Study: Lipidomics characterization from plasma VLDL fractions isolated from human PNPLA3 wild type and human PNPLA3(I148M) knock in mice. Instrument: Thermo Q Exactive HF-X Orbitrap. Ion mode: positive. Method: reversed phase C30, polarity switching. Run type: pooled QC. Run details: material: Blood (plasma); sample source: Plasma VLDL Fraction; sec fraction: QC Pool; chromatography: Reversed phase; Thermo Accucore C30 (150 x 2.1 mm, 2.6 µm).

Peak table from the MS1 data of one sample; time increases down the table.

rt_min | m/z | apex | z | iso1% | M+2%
19.95 | 617.634 | 3.7e5 | - | - | -
19.95 | 782.724 | 2.8e5 | - | - | -
19.95 | 649.630 | 2.2e5 | - | - | -
19.96 | 910.785 | 1.0e6 | 1 | 69 | -
19.96 | 937.799 | 9.8e5 | - | - | -
19.96 | 369.351 | 6.4e5 | - | - | -
19.96 | 963.816 | 5.1e5 | - | - | -
19.96 | 286.237 | 2.1e5 | - | - | -
19.97 | 576.506 | 5.2e5 | - | - | -
19.97 | 965.827 | 4.5e5 | - | - | -
19.97 | 297.082 | 2.6e5 | - | - | -
19.97 | 691.672 | 5.3e5 | 1 | 48 | -
19.97 | 1006.854 | 2.9e5 | - | - | -
19.97 | 624.543 | 1.9e5 | - | - | -
19.99 | 954.760 | 6.7e5 | - | - | -
19.99 | 809.741 | 3.8e5 | - | - | -
19.99 | 593.493 | 2.1e5 | - | - | -
19.99 | 639.581 | 2.0e5 | - | - | -
20.00 | 815.781 | 4.8e5 | - | - | -
20.00 | 415.211 | 2.8e5 | - | - | -
20.00 | 271.226 | 2.4e5 | - | - | -
20.00 | 1284.911 | 2.3e5 | - | - | -
20.00 | 969.885 | 2.2e5 | - | - | -
20.00 | 343.172 | 1.9e5 | - | - | -
20.01 | 635.577 | 2.6e5 | - | - | -
20.01 | 953.756 | 9.7e5 | - | - | -
20.02 | 808.738 | 7.3e5 | - | - | -
20.02 | 989.827 | 3.3e5 | 1 | 69 | -
20.02 | 663.609 | 2.4e5 | - | - | -
20.03 | 964.825 | 4.6e5 | - | - | -
20.03 | 816.716 | 2.0e5 | - | - | -
20.04 | 675.656 | 3.6e5 | - | - | -
20.04 | 943.715 | 3.5e5 | 1 | 64 | -
20.04 | 955.766 | 3.5e5 | - | - | -
20.04 | 987.813 | 2.2e5 | 1 | 87 | -
20.04 | 923.896 | 2.0e5 | - | - | -
20.04 | 209.153 | 1.9e5 | - | - | -
20.05 | 962.815 | 5.0e5 | - | - | -
20.05 | 816.784 | 3.1e5 | - | - | -
20.05 | 966.837 | 2.4e5 | - | - | -
20.05 | 725.687 | 1.9e5 | - | - | -
20.05 | 936.801 | 9.8e5 | - | - | -
20.05 | 747.678 | 2.7e5 | - | - | -
20.07 | 839.709 | 2.2e5 | - | - | -
20.07 | 730.651 | 2.2e5 | - | - | -
20.08 | 1282.900 | 2.3e5 | 1 | 102 | -
20.08 | 865.725 | 4.7e5 | 1 | 65 | -
20.08 | 891.739 | 3.0e5 | - | - | -
20.10 | 782.694 | 2.8e5 | - | - | -
20.10 | 565.461 | 2.2e5 | - | - | -
20.11 | 568.480 | 2.7e5 | - | - | -
20.11 | 744.694 | 1.9e5 | - | - | -
20.12 | 596.512 | 2.2e5 | - | - | -
20.12 | 392.313 | 1.9e5 | - | - | -
20.12 | 527.434 | 2.3e5 | - | - | -
20.12 | 731.684 | 1.9e5 | - | - | -
20.13 | 452.321 | 3.2e5 | - | - | -
20.13 | 908.972 | 2.2e5 | 1 | 68 | -
20.14 | 565.536 | 2.6e5 | - | - | -
20.15 | 859.834 | 4.4e5 | - | - | -
20.15 | 479.482 | 2.9e5 | - | - | -
20.15 | 965.034 | 2.2e5 | - | - | -
20.16 | 638.626 | 2.3e5 | - | - | -
20.18 | 930.758 | 9.6e5 | - | - | -
20.18 | 885.820 | 8.8e5 | - | - | -
20.18 | 572.553 | 5.3e5 | - | - | -
20.18 | 927.869 | 4.6e5 | - | - | -
20.18 | 914.859 | 4.0e5 | - | - | -
20.18 | 829.943 | 3.4e5 | - | - | -
20.18 | 283.175 | 2.4e5 | - | - | -
20.18 | 535.503 | 2.1e5 | - | - | -
20.18 | 549.537 | 1.9e5 | - | - | -
20.19 | 899.833 | 4.6e5 | - | - | -
20.19 | 481.443 | 2.8e5 | - | - | -
20.19 | 673.695 | 2.6e5 | - | - | -
20.19 | 445.119 | 2.5e5 | - | - | -
20.19 | 343.153 | 2.4e5 | - | - | -
20.20 | 851.730 | 6.0e5 | - | - | -
20.20 | 895.827 | 3.1e5 | - | - | -
20.20 | 863.782 | 3.0e5 | - | - | -
20.20 | 733.662 | 2.5e5 | - | - | -
20.20 | 291.252 | 2.3e5 | - | - | -
20.20 | 709.680 | 1.9e5 | - | - | -
20.20 | 870.832 | 1.0e6 | - | - | -
20.20 | 896.838 | 7.1e5 | - | - | -
20.20 | 855.809 | 3.0e5 | - | - | -
20.21 | 898.828 | 3.3e5 | - | - | -
20.21 | 902.855 | 2.3e5 | - | - | -
20.22 | 207.445 | 3.9e5 | - | - | -
20.22 | 302.562 | 3.2e5 | - | - | -
20.22 | 256.175 | 3.0e5 | - | - | -
20.22 | 887.833 | 3.0e5 | - | - | -
20.22 | 332.331 | 2.3e5 | - | - | -
20.22 | 915.863 | 2.2e5 | - | - | -
20.23 | 371.101 | 8.7e5 | - | - | -
20.23 | 214.244 | 7.5e5 | - | - | -
20.23 | 845.818 | 4.5e5 | - | - | -
20.23 | 928.874 | 3.3e5 | - | - | -
20.23 | 388.253 | 2.5e5 | - | - | -
20.23 | 850.726 | 9.7e5 | - | - | -
20.23 | 708.608 | 3.8e5 | - | - | -
20.23 | 873.850 | 3.7e5 | - | - | -
20.23 | 400.320 | 3.0e5 | - | - | -
20.23 | 898.731 | 2.4e5 | - | - | -
20.23 | 207.702 | 2.4e5 | - | - | -
20.23 | 703.686 | 2.4e5 | - | - | -
20.23 | 745.694 | 2.3e5 | - | - | -
20.23 | 721.583 | 2.2e5 | - | - | -
20.24 | 207.451 | 3.5e5 | - | - | -
20.24 | 830.243 | 2.9e5 | - | - | -
20.24 | 659.599 | 2.9e5 | - | - | -
20.25 | 827.784 | 6.9e5 | - | - | -
20.25 | 894.823 | 4.9e5 | - | - | -
20.25 | 886.827 | 4.8e5 | - | - | -
20.25 | 897.842 | 4.2e5 | - | - | -
20.25 | 338.341 | 3.7e5 | - | - | -
20.25 | 207.697 | 2.6e5 | - | - | -
20.25 | 902.746 | 2.3e5 | - | - | -
20.26 | 833.745 | 8.8e5 | - | - | -
20.26 | 913.854 | 6.8e5 | - | - | -
20.26 | 569.540 | 6.0e5 | - | - | -
20.26 | 822.878 | 5.4e5 | - | - | -
20.26 | 836.803 | 5.1e5 | - | - | -
20.26 | 739.595 | 2.5e5 | - | - | -
20.26 | 825.764 | 2.0e5 | - | - | -
20.27 | 679.634 | 4.7e5 | - | - | -
20.27 | 308.279 | 2.9e5 | - | - | -
20.27 | 876.831 | 2.6e5 | - | - | -
20.27 | 667.661 | 3.4e5 | - | - | -
20.27 | 717.667 | 2.8e5 | - | - | -
20.27 | 395.355 | 2.3e5 | - | - | -
20.28 | 302.558 | 5.8e5 | - | - | -
20.28 | 901.848 | 5.0e5 | - | - | -
20.28 | 823.872 | 3.7e5 | - | - | -
20.28 | 837.814 | 3.2e5 | - | - | -
20.28 | 702.212 | 3.1e5 | - | - | -
20.28 | 829.364 | 2.4e5 | - | - | -
20.29 | 302.565 | 3.8e5 | - | - | -
20.30 | 875.888 | 1.0e6 | - | - | -
20.30 | 900.902 | 5.7e5 | - | - | -
20.30 | 549.484 | 4.3e5 | - | - | -
20.30 | 286.237 | 2.2e5 | - | - | -
20.30 | 527.434 | 2.1e5 | - | - | -
20.30 | 635.577 | 2.1e5 | - | - | -
20.31 | 874.312 | 3.2e5 | - | - | -
20.31 | 962.817 | 3.0e5 | - | - | -
20.31 | 313.143 | 2.9e5 | - | - | -
20.31 | 628.499 | 2.7e5 | - | - | -
20.31 | 218.949 | 2.7e5 | - | - | -
20.31 | 827.710 | 2.5e5 | - | - | -
20.31 | 602.521 | 9.1e5 | - | - | -
20.31 | 797.741 | 6.6e5 | - | - | -
20.31 | 214.244 | 5.8e5 | - | - | -
20.31 | 717.613 | 4.3e5 | - | - | -
20.31 | 218.943 | 3.0e5 | - | - | -
20.31 | 966.834 | 2.8e5 | - | - | -
20.31 | 714.656 | 2.2e5 | - | - | -
20.32 | 723.660 | 9.8e5 | - | - | -
20.32 | 942.836 | 7.7e5 | - | - | -
20.32 | 867.298 | 6.7e5 | - | - | -
20.32 | 725.607 | 4.8e5 | - | - | -
20.32 | 857.759 | 4.4e5 | - | - | -
20.32 | 947.846 | 3.7e5 | - | - | -
20.32 | 745.506 | 3.5e5 | - | - | -
20.32 | 629.193 | 3.1e5 | - | - | -
20.32 | 453.397 | 3.0e5 | - | - | -
20.32 | 228.232 | 3.0e5 | - | - | -
20.32 | 681.683 | 3.0e5 | - | - | -
20.32 | 533.540 | 2.8e5 | - | - | -
20.32 | 388.253 | 2.8e5 | - | - | -
20.33 | 930.811 | 8.1e5 | - | - | -
20.33 | 212.149 | 5.7e5 | - | - | -
20.33 | 302.553 | 3.4e5 | - | - | -
20.34 | 939.811 | 1.0e6 | 1 | 79 | -
20.34 | 603.532 | 6.8e5 | 1 | 42 | -
20.34 | 958.841 | 6.7e5 | - | - | -
20.34 | 415.127 | 3.4e5 | - | - | -
20.34 | 218.698 | 3.3e5 | - | - | -
20.34 | 352.320 | 3.2e5 | - | - | -
20.34 | 875.255 | 3.1e5 | - | - | -
20.34 | 225.196 | 2.7e5 | - | - | -
20.34 | 300.201 | 2.6e5 | - | - | -
20.34 | 225.202 | 2.5e5 | - | - | -
20.34 | 1266.130 | 2.3e5 | - | - | -
20.34 | 561.570 | 2.1e5 | - | - | -
20.34 | 882.751 | 6.4e5 | - | - | -
20.34 | 921.729 | 5.1e5 | 1 | 52 | -
20.34 | 218.692 | 4.2e5 | - | - | -
20.34 | 628.194 | 4.1e5 | - | - | -
20.34 | 943.846 | 3.9e5 | - | - | -
20.34 | 947.729 | 3.3e5 | - | - | -
20.34 | 551.503 | 3.2e5 | - | - | -
20.34 | 897.718 | 2.9e5 | - | - | -
20.34 | 869.698 | 2.9e5 | - | - | -
20.34 | 551.240 | 2.3e5 | - | - | -
20.34 | 373.098 | 2.2e5 | - | - | -
20.35 | 302.560 | 7.4e5 | - | - | -
20.35 | 972.856 | 6.8e5 | 1 | 81 | -
20.35 | 931.812 | 5.7e5 | - | - | -
20.35 | 724.664 | 5.4e5 | - | - | -
